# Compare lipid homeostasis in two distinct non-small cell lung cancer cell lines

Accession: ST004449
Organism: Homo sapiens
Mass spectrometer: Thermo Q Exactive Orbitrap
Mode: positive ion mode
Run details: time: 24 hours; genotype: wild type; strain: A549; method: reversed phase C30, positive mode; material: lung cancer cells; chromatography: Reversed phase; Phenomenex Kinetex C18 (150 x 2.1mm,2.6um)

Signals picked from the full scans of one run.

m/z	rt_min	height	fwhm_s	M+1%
851.621	32.58	2.2e5	11	-
998.922	32.58	1.9e5	24	-
255.243	32.59	1.3e6	698	-
558.421	32.59	3.0e5	18	-
232.097	32.59	2.1e5	77	-
730.570	32.61	3.8e5	7	-
473.159	32.61	3.6e5	74	-
433.330	32.61	2.3e5	14	-
798.728	32.61	2.0e5	13	-
789.726	32.62	2.2e5	9	-
408.286	32.62	2.2e5	101	-
1020.778	32.62	2.0e5	6	-
709.681	32.63	1.2e6	818	-
789.613	32.63	2.7e5	90	-
479.393	32.63	1.9e5	10	-
739.704	32.65	1.2e6	252	68
846.651	32.65	7.4e5	13	-
965.864	32.65	6.8e5	48	-
723.709	32.65	3.7e5	14	-
755.743	32.65	2.3e5	62	-
697.588	32.65	2.1e5	24	-
781.692	32.66	3.0e5	84	-
1251.140	32.68	3.6e5	24	-
1000.874	32.68	2.7e5	25	-
1246.165	32.68	2.5e5	18	-
720.610	32.69	2.2e5	24	-
231.093	32.70	9.5e5	680	-
724.729	32.72	2.8e5	33	-
715.633	32.73	2.6e5	25	69
919.880	32.73	2.0e5	32	-
606.970	32.73	1.9e5	8	-
367.376	32.75	3.8e5	117	-
1311.190	32.75	2.9e5	63	114
235.067	32.75	2.9e5	32	-
405.227	32.76	2.3e5	48	-
743.721	32.78	2.4e5	6	-
417.377	32.79	2.5e5	41	-
802.703	32.79	2.4e5	73	-
283.175	32.79	2.1e5	13	-
738.745	32.80	4.2e5	31	-
791.735	32.80	2.0e5	16	-
938.698	32.80	1.9e5	10	-
941.855	32.85	3.1e5	32	-
309.227	32.85	2.4e5	42	-
613.566	32.85	2.1e5	18	-
388.220	32.85	1.9e5	13	-
679.671	32.86	2.2e5	16	-
519.907	32.86	2.2e5	9	-
690.641	32.86	2.1e5	10	-
211.031	32.87	5.6e5	285	-
648.647	32.87	4.5e5	7	-
720.608	32.87	2.6e5	9	-
786.709	32.89	2.2e5	22	-
297.290	32.89	2.0e5	33	-
513.843	32.89	2.0e5	9	-
439.211	32.90	2.1e5	22	-
830.770	32.92	2.6e5	22	-
565.537	32.92	2.4e5	41	-
673.529	32.92	2.4e5	59	-
710.518	32.92	2.2e5	18	-
327.078	32.93	2.4e5	56	-
433.343	32.93	2.3e5	14	-
593.569	32.93	2.2e5	16	-
791.736	32.93	2.0e5	9	-
813.717	32.95	2.6e5	129	-
461.193	32.95	2.3e5	14	-
404.245	32.95	2.2e5	10	-
697.588	32.95	1.9e5	4	-
621.629	32.96	6.7e5	156	-
962.736	32.96	3.5e5	53	-
481.443	32.96	2.5e5	22	-
548.928	32.96	2.5e5	12	-
859.685	32.96	2.4e5	20	-
283.175	32.96	2.0e5	38	-
680.580	32.96	1.9e5	11	-
1026.954	32.97	2.5e5	12	-
732.547	32.97	1.9e5	7	-
462.306	32.99	4.3e5	66	-
952.889	32.99	2.5e5	81	-
606.970	32.99	2.2e5	9	-
556.406	32.99	2.0e5	17	-
741.704	33.00	3.1e5	5	-
1041.927	33.02	2.3e5	20	-
801.726	33.03	2.9e5	25	-
643.604	33.03	2.4e5	86	-
763.704	33.03	2.4e5	58	-
743.640	33.03	2.1e5	7	-
897.655	33.04	2.1e5	43	-
241.227	33.04	2.1e5	11	-
804.718	33.04	2.0e5	13	-
1057.968	33.04	1.9e5	14	-
742.717	33.06	4.2e5	8	-
664.509	33.06	2.0e5	7	-
742.579	33.10	2.0e5	8	-
674.506	33.10	1.9e5	17	-
259.190	33.10	1.9e5	85	-
730.571	33.12	6.1e5	14	-
1008.963	33.12	2.1e5	22	-
275.164	33.12	2.0e5	43	-
450.284	33.12	2.0e5	15	-
727.688	33.13	2.1e5	15	-
421.299	33.16	2.5e5	45	-
716.693	33.17	3.0e5	118	-
695.694	33.17	1.9e5	10	-
356.228	33.19	2.6e5	17	-
770.715	33.19	2.0e5	13	-
966.916	33.20	2.9e5	49	-
1026.954	33.20	2.6e5	12	-
606.970	33.20	2.2e5	11	-
444.280	33.22	2.4e5	45	-
1014.915	33.23	3.6e5	19	-
554.348	33.23	1.9e5	34	-
383.204	33.24	7.7e5	223	-
998.923	33.24	1.9e5	4	-
679.670	33.26	2.5e5	53	-
773.731	33.26	2.2e5	19	-
272.223	33.29	2.8e5	60	-
1312.193	33.29	2.0e5	80	-
1014.949	33.29	2.0e5	9	-
369.383	33.31	1.1e6	506	-
1007.863	33.31	3.0e5	67	-
815.779	33.31	2.1e5	28	-
804.718	33.31	2.0e5	8	-
1044.957	33.33	1.9e5	7	-
548.427	33.34	3.1e5	32	-
635.490	33.34	2.9e5	4	-
795.708	33.34	2.4e5	20	-
786.709	33.34	2.3e5	26	-
492.332	33.34	2.2e5	14	-
674.506	33.34	1.9e5	14	-
273.097	33.36	2.2e5	14	-
217.018	33.38	4.9e5	80	-
241.227	33.38	1.9e5	47	-
724.730	33.40	2.3e5	55	-
1311.189	33.40	2.2e5	77	-
831.774	33.40	1.9e5	9	-
674.592	33.41	2.1e5	20	-
998.924	33.41	2.0e5	4	78
1026.955	33.41	2.0e5	11	-
411.047	33.44	4.3e5	54	-
1251.141	33.44	1.9e5	10	-
409.198	33.48	2.3e5	39	-
539.312	33.48	2.2e5	76	-
615.487	33.48	1.9e5	24	-
1044.955	33.51	2.1e5	29	-
425.214	33.53	4.2e5	95	-
751.633	33.53	2.6e5	22	-
384.207	33.53	1.9e5	96	-
461.194	33.54	2.3e5	30	-
651.641	33.54	2.0e5	13	-
646.633	33.56	2.8e5	22	-
635.990	33.56	2.7e5	8	-
492.332	33.56	1.9e5	24	-
551.241	33.57	3.0e5	93	-
518.260	33.57	2.4e5	32	-
365.303	33.58	2.1e5	31	-
718.645	33.60	2.2e5	42	-
442.301	33.61	2.3e5	20	-
1005.857	33.66	1.0e6	95	82
709.613	33.66	4.8e5	34	-
1022.835	33.66	2.8e5	53	-
786.744	33.66	2.5e5	9	-
732.546	33.66	2.3e5	17	-
651.667	33.66	2.2e5	13	-
719.675	33.66	2.0e5	6	-
577.949	33.67	2.6e5	20	-
847.655	33.67	2.1e5	20	-
466.380	33.67	1.9e5	50	-
433.343	33.68	2.2e5	5	-
326.262	33.68	2.0e5	19	-
720.608	33.71	4.8e5	49	-
483.272	33.71	2.9e5	120	-
548.928	33.71	2.1e5	20	-
441.297	33.73	4.0e5	56	-
517.256	33.75	5.9e5	93	-
750.689	33.77	3.8e5	32	-
680.579	33.78	2.6e5	35	-
309.227	33.78	2.1e5	20	-
1021.831	33.80	3.8e5	52	-
1057.968	33.80	2.7e5	44	-
647.569	33.80	2.0e5	21	-
408.311	33.83	2.0e5	133	-
859.685	33.88	2.5e5	57	-
635.489	33.88	2.3e5	9	-
816.720	33.91	2.4e5	5	-
1000.874	33.94	2.0e5	22	-
802.703	33.94	2.0e5	17	-
708.609	33.98	1.3e6	86	-
719.608	33.98	8.1e5	60	-
741.578	33.98	7.4e5	81	-
1014.947	33.98	2.9e5	16	-
399.178	34.00	4.5e5	95	26
754.739	34.00	4.1e5	77	-
755.569	34.00	2.9e5	33	67
533.230	34.04	5.6e5	64	-
1009.968	34.05	2.0e5	8	-
457.271	34.08	2.5e5	52	-
679.576	34.10	5.2e5	86	-
744.662	34.11	1.2e6	102	-
443.183	34.12	3.4e5	76	-
